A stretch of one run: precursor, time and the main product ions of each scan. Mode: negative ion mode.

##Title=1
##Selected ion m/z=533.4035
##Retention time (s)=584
No.|m/z|abundance
1|473.3855|100
2|474.3855|30
3|126.9053|7
4|475.3869|5

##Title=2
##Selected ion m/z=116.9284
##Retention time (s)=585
No.|m/z|abundance
1|116.9286|100
2|100.9262|34

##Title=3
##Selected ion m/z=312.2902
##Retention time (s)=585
No.|m/z|abundance
1|126.9039|100
2|244.6898|71

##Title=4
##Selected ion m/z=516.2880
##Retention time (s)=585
No.|m/z|abundance
1|365.1635|100
2|473.3869|90
3|126.9056|82
4|367.1504|75

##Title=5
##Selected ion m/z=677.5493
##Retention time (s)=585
No.|m/z|abundance
1|126.9048|100

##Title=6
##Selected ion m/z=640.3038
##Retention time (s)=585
No.|m/z|abundance
1|126.9047|100
2|187.8749|33
3|161.1001|22
4|189.8739|19
5|310.2845|12

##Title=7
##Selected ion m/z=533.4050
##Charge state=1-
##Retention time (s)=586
No.|m/z|abundance
1|473.3852|100
2|474.3896|34
3|475.3822|10
4|126.9059|10

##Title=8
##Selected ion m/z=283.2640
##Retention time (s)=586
No.|m/z|abundance
1|283.2644|100

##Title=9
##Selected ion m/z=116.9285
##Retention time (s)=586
No.|m/z|abundance
1|116.9275|100
2|100.9245|49

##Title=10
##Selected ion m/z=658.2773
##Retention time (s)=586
No.|m/z|abundance
1|126.9052|100
2|312.2910|15
3|285.2627|9

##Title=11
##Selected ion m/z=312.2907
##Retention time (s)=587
No.|m/z|abundance
1|269.1778|100

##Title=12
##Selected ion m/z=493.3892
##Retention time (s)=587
No.|m/z|abundance
1|363.1870|100
2|433.2638|30
3|126.9059|14
4|435.2964|13

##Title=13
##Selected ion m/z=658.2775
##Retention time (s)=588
No.|m/z|abundance
1|126.9044|100
2|284.2596|20
3|312.2899|14

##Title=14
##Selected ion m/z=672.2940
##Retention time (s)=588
No.|m/z|abundance
1|126.9053|100
2|284.2613|58
3|134.8960|31
4|285.2644|30
5|264.9881|24
6|408.2306|17
7|448.2490|15
8|458.0265|15
9|468.2537|14
10|282.2812|14

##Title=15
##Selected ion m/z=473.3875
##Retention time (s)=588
No.|m/z|abundance
1|473.3862|100
2|219.0855|32
3|143.1091|18
4|387.2617|18

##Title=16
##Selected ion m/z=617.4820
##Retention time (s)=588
No.|m/z|abundance
1|126.9052|100
2|531.3741|45
3|601.4515|39
4|363.1876|32
5|532.3794|19
6|602.4516|15
7|617.4738|12
8|364.1859|10
9|603.4540|6
10|533.3641|5

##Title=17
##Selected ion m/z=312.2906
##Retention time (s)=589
No.|m/z|abundance
1|126.9038|100

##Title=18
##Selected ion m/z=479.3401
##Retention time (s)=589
No.|m/z|abundance
1|389.2538|100
2|165.0922|90

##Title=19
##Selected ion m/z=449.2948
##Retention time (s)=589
No.|m/z|abundance
1|363.1849|100
2|433.2576|32
3|364.1888|20
4|434.2633|11
5|435.2566|8
6|405.2844|8

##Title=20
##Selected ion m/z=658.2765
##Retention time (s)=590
No.|m/z|abundance
1|126.9053|100
2|227.2014|15
3|284.2610|13
4|312.2934|12

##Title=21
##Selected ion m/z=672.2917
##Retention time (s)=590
No.|m/z|abundance
1|284.2597|100
2|126.9041|50
3|448.2460|22
4|488.2639|13
5|285.2667|13
6|238.1068|13
7|282.2777|12
8|428.2336|12
9|449.2471|11
10|468.2537|11

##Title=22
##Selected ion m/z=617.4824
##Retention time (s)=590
No.|m/z|abundance
1|126.9050|100
2|363.1856|27
3|531.3740|23
4|601.4470|20
5|602.4543|14
6|617.4735|13
7|364.1870|11
8|532.3754|6
9|284.2685|5
10|603.4489|4

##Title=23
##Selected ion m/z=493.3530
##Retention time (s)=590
No.|m/z|abundance
1|363.1845|100
2|433.2612|76
3|435.2950|21

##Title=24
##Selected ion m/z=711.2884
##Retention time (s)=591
No.|m/z|abundance
1|126.9048|100
2|711.2840|22

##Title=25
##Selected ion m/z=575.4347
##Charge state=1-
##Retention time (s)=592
No.|m/z|abundance
1|241.2181|100
2|575.4358|76
3|242.2213|36
4|333.2115|18
5|126.9014|8
6|335.2045|8
7|333.2007|7

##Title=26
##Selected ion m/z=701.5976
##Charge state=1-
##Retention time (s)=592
No.|m/z|abundance
1|641.5725|100
2|642.5750|54
3|312.2920|34
4|643.5762|13
5|476.2742|7
6|313.2932|7
7|126.9045|6
8|496.2804|5
9|456.2681|4
10|516.2870|4

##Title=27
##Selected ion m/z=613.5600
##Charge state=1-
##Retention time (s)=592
No.|m/z|abundance
1|283.2644|100
2|284.2687|18

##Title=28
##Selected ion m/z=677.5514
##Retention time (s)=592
No.|m/z|abundance
1|126.9051|100

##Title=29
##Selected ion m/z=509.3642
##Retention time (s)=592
No.|m/z|abundance
1|363.1854|100

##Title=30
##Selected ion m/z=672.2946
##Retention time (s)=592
No.|m/z|abundance
1|126.9059|100
2|284.2595|74
3|283.2665|20
4|285.2607|20
5|282.2790|17
6|449.2528|16
7|535.3592|16
8|468.2499|15
9|196.8431|15

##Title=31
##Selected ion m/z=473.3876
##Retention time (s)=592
No.|m/z|abundance
1|473.3837|100
2|219.0880|16
3|457.3589|11

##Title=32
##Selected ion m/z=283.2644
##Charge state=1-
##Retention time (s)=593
No.|m/z|abundance
1|283.2646|100
2|265.2538|1

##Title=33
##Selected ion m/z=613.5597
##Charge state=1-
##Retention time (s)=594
No.|m/z|abundance
1|283.2643|100
2|284.2680|18
3|126.9053|2

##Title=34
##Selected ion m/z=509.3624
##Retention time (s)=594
No.|m/z|abundance
1|139.0410|100
2|126.9041|92

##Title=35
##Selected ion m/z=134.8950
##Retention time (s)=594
No.|m/z|abundance
1|134.8940|100
2|100.9260|22

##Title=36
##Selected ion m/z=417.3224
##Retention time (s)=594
No.|m/z|abundance
1|100.9256|100

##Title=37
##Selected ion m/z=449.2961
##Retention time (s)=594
No.|m/z|abundance
1|433.2621|100
2|363.1869|89
3|364.1893|33
4|434.2657|19
5|435.2600|16

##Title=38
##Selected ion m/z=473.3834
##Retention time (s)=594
No.|m/z|abundance
1|473.3864|100
2|219.0869|20

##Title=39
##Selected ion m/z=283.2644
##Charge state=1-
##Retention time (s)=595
No.|m/z|abundance
1|283.2641|100

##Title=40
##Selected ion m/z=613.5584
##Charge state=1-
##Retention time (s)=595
No.|m/z|abundance
1|283.2646|100
2|284.2682|17

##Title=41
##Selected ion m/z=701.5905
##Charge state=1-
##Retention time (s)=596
No.|m/z|abundance
1|641.5733|100
2|642.5750|41
3|312.2910|19
4|643.5746|14
5|126.9042|11
6|313.2961|5
7|476.2800|4
8|456.2638|3
9|457.2690|2

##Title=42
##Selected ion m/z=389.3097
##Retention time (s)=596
No.|m/z|abundance
1|329.2910|100
2|295.2640|45
3|330.2771|33
4|330.2913|33

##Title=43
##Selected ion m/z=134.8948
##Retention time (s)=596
No.|m/z|abundance
1|134.8945|100

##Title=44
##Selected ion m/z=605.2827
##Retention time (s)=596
No.|m/z|abundance
1|126.9053|100

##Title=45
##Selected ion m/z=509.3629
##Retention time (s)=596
No.|m/z|abundance
1|363.1857|100

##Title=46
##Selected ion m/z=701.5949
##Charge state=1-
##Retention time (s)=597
No.|m/z|abundance
1|641.5724|100
2|642.5753|47
3|643.5777|13
4|312.2912|13
5|126.9044|6
6|313.2966|3

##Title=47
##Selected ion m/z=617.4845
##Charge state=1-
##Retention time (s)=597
No.|m/z|abundance
1|126.9052|100
2|363.1861|63
3|601.4525|54
4|283.2655|41
5|531.3726|38
6|284.2693|37
7|532.3712|30
8|617.4783|19
9|602.4550|16
10|285.2697|14

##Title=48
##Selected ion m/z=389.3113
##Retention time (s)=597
No.|m/z|abundance
1|329.2906|100
2|329.2816|69

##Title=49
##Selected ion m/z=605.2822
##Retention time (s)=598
No.|m/z|abundance
1|126.9050|100
2|108.2325|5

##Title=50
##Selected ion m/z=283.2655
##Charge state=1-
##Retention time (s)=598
No.|m/z|abundance
1|283.2644|100
2|265.2555|1

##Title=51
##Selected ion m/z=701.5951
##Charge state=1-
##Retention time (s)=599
No.|m/z|abundance
1|641.5728|100
2|642.5749|44
3|643.5765|12
4|312.2903|11
5|126.9055|6
6|313.2941|2
7|116.9281|2

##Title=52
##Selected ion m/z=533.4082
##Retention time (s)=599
No.|m/z|abundance
1|473.3857|100
2|474.3905|29
3|475.3811|7
4|126.9048|6
5|457.3495|3

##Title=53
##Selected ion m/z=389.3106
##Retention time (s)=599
No.|m/z|abundance
1|329.2870|100

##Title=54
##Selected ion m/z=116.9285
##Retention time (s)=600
No.|m/z|abundance
1|116.9273|100
2|100.9265|36

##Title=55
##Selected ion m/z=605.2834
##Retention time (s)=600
No.|m/z|abundance
1|126.9052|100
2|130.9454|7

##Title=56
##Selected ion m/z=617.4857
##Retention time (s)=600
No.|m/z|abundance
1|126.9047|100
2|531.3721|89
3|363.1846|80
4|601.4506|58
5|532.3779|41
6|284.2676|30
7|602.4541|30
8|617.4869|27
9|364.1858|26
10|309.2777|17

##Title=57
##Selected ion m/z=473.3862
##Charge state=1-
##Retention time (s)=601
No.|m/z|abundance
1|473.3857|100

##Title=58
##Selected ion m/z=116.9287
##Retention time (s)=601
No.|m/z|abundance
1|116.9287|100
2|100.9268|29

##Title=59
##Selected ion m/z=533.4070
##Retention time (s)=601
No.|m/z|abundance
1|473.3850|100
2|474.3883|31
3|475.3888|7
4|219.0880|3
5|126.9044|2

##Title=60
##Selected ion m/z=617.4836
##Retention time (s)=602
No.|m/z|abundance
1|126.9058|100
2|363.1852|94
3|531.3745|84
4|601.4492|65
5|617.4851|39
6|532.3724|36
7|364.1847|28
8|283.2653|24
9|602.4533|24
10|603.4404|17

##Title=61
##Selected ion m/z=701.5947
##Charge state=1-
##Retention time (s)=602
No.|m/z|abundance
1|641.5721|100
2|642.5753|50
3|643.5773|11
4|312.2921|8
5|126.9051|5

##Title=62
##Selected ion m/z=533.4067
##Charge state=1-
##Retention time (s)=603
No.|m/z|abundance
1|473.3845|100
2|474.3864|44
3|475.3888|10
4|126.9041|7
5|219.0879|5
6|457.3532|3
7|473.3460|2
8|474.4192|2

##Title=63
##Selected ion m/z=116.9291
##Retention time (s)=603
No.|m/z|abundance
1|116.9279|100
2|100.9261|31

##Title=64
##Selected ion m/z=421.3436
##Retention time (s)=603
No.|m/z|abundance
1|255.2280|100
2|359.1574|100

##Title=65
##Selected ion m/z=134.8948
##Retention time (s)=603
No.|m/z|abundance
1|134.8956|100

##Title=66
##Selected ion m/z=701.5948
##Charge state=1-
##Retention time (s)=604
No.|m/z|abundance
1|641.5743|100
2|642.5755|48
3|643.5789|13
4|126.9056|6
5|312.2904|5

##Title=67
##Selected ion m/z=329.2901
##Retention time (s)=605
No.|m/z|abundance
1|329.2889|100
2|283.2664|26
3|311.2763|8
4|313.2544|6
5|312.2791|4
6|222.1546|4
7|282.2528|3

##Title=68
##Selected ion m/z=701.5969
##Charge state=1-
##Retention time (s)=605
No.|m/z|abundance
1|641.5728|100
2|642.5757|57
3|643.5748|18
4|126.9048|8
5|312.2908|4
6|313.2941|2

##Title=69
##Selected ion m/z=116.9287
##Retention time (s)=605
No.|m/z|abundance
1|116.9283|100
2|100.9248|21

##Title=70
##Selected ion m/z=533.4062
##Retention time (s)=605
No.|m/z|abundance
1|473.3856|100
2|474.3884|37
3|475.3872|8
4|126.9044|7
5|457.3582|3

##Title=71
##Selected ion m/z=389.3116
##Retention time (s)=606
No.|m/z|abundance
1|329.2903|100
2|330.2882|70

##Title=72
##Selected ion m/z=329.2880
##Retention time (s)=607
No.|m/z|abundance
1|329.2885|100
2|283.2670|22
3|311.2775|9
4|313.2587|7
5|284.2703|4
6|312.2748|4
7|221.1519|3

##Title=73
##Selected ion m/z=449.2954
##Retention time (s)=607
No.|m/z|abundance
1|363.1826|100
2|433.2656|66
3|364.1862|36
4|434.2654|34
5|365.1828|16
6|126.9044|13
7|161.0990|12

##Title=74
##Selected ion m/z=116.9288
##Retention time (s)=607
No.|m/z|abundance
1|116.9296|100
2|100.9264|62

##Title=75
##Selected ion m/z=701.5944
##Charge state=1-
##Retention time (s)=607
No.|m/z|abundance
1|641.5729|100
2|642.5759|51
3|643.5800|11
4|312.2920|6
5|126.9042|5
6|313.2980|2

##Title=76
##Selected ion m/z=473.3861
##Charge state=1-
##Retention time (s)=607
No.|m/z|abundance
1|473.3808|100
2|457.3562|43
3|126.9031|25
4|310.2840|17
5|404.9745|16
6|143.0716|15

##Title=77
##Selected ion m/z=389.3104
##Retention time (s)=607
No.|m/z|abundance
1|329.2884|100

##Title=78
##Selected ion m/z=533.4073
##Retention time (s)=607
No.|m/z|abundance
1|473.3859|100
2|474.3876|27
3|475.3882|8
4|126.9054|3

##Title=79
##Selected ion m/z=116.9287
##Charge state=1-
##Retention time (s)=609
No.|m/z|abundance
1|116.9279|100
2|100.9256|12

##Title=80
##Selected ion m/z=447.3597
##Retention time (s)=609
No.|m/z|abundance
1|363.1844|100
2|433.2639|40
3|178.0959|22

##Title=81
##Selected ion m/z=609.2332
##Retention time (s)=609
No.|m/z|abundance
1|126.9051|100
2|533.3511|7
3|607.3865|2
4|187.8777|2
5|532.3761|2

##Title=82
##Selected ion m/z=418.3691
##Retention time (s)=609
No.|m/z|abundance
1|375.3027|100

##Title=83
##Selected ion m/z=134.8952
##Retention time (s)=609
No.|m/z|abundance
1|134.8945|100

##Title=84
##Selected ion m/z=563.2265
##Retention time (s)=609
No.|m/z|abundance
1|126.9052|100
2|116.9278|25
3|501.4186|19

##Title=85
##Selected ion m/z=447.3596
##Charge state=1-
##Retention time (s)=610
No.|m/z|abundance
1|363.1832|100
2|433.2617|57
3|283.2679|13
4|284.2741|13
5|158.0483|13

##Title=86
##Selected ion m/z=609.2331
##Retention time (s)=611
No.|m/z|abundance
1|126.9049|100
2|533.3511|6
3|172.9117|5
4|187.8772|2

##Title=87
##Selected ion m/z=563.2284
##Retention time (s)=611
No.|m/z|abundance
1|126.9046|100
2|116.9295|17
3|501.4174|17
4|365.1703|12
5|255.2355|11

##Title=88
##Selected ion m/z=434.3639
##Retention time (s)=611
No.|m/z|abundance
1|103.0391|100

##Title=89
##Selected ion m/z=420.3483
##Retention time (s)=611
No.|m/z|abundance
1|376.2842|100
2|365.1679|90

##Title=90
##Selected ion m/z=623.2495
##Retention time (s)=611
No.|m/z|abundance
1|126.9048|100
2|187.8768|8

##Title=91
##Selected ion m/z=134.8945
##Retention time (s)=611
No.|m/z|abundance
1|134.8940|100
2|109.9417|20

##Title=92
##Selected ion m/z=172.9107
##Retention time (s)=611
No.|m/z|abundance
1|154.9514|100

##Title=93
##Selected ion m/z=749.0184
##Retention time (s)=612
No.|m/z|abundance
1|126.9051|100

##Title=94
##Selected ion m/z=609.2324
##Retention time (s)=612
No.|m/z|abundance
1|126.9051|100
2|533.3527|8
3|187.8746|5
4|281.2502|3
5|172.9090|2

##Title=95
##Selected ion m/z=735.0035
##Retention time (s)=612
No.|m/z|abundance
1|126.9055|100
2|284.2949|16
3|328.2869|10
4|310.2740|6
5|677.4437|5
6|122.9346|5

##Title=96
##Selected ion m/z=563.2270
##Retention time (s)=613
No.|m/z|abundance
1|126.9056|100
2|501.4161|43

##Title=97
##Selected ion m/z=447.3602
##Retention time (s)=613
No.|m/z|abundance
1|363.1848|100
2|433.2617|24
3|283.2622|12
4|126.9054|8

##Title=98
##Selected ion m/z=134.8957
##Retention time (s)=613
No.|m/z|abundance
1|134.8944|100
2|100.9260|13

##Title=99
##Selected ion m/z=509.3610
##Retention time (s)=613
No.|m/z|abundance
1|126.9054|100
2|138.0567|44
3|363.1775|35

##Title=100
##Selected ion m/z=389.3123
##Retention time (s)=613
No.|m/z|abundance
1|329.2900|100

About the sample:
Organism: Asparagopsis taxiformis
MS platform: Bruker timsTOF
Time: Summer
Material: gametophyte thalli
Sampling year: 2022
This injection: chromatography: Reversed phase; Phenomenex Kinetex C18 (50 x 2.1mm,1.7um); sample source: sample; fractiontype: B'
Dataset: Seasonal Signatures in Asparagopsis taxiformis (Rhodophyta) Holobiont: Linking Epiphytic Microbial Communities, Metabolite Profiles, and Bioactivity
